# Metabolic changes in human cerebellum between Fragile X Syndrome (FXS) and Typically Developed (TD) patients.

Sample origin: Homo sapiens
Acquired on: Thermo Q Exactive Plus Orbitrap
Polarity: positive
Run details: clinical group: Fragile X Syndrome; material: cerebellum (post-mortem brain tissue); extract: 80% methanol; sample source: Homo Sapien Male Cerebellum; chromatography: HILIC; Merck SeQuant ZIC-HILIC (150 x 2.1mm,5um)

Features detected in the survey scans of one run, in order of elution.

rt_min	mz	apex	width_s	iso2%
7.83	247.129	1.0e5	13	-
7.83	216.007	9.1e4	7	-
7.83	142.134	7.3e4	19	-
7.83	355.171	7.1e4	9	-
7.83	238.994	6.6e4	6	-
7.83	193.082	6.3e4	10	-
7.88	110.072	1.3e5	6	-
8.07	259.107	1.7e5	9	-
8.19	340.153	1.4e5	6	-
8.19	81.045	1.2e5	128	-
8.19	200.033	1.0e5	14	-
8.19	207.014	9.9e4	7	-
8.19	263.081	9.6e4	145	-
8.19	159.149	9.2e4	19	-
8.19	120.066	7.8e4	6	-
8.19	242.988	7.6e4	6	-
8.19	130.062	4.9e4	12	-
8.21	204.087	1.3e5	12	-
8.21	147.066	1.2e5	13	-
8.21	144.066	1.2e5	13	-
8.21	349.065	1.1e5	12	-
8.21	147.061	7.5e4	12	-
8.21	210.072	5.7e4	14	-
8.21	156.987	5.4e4	10	-
8.21	258.279	5.1e4	7	-
8.21	373.042	4.2e4	9	-
8.21	94.066	3.7e4	10	-
8.24	102.055	2.0e5	16	-
8.24	315.127	8.5e4	13	-
8.24	130.060	7.3e4	13	-
8.24	253.023	5.4e4	39	-
8.24	343.208	5.0e4	9	-
8.24	621.439	3.7e4	28	-
8.26	152.032	1.9e5	16	-
8.26	328.010	1.5e5	14	-
8.26	293.145	1.4e5	12	-
8.26	330.006	9.5e4	10	-
8.26	160.108	8.7e4	33	-
8.26	184.181	6.5e4	39	-
8.26	271.152	5.2e4	16	-
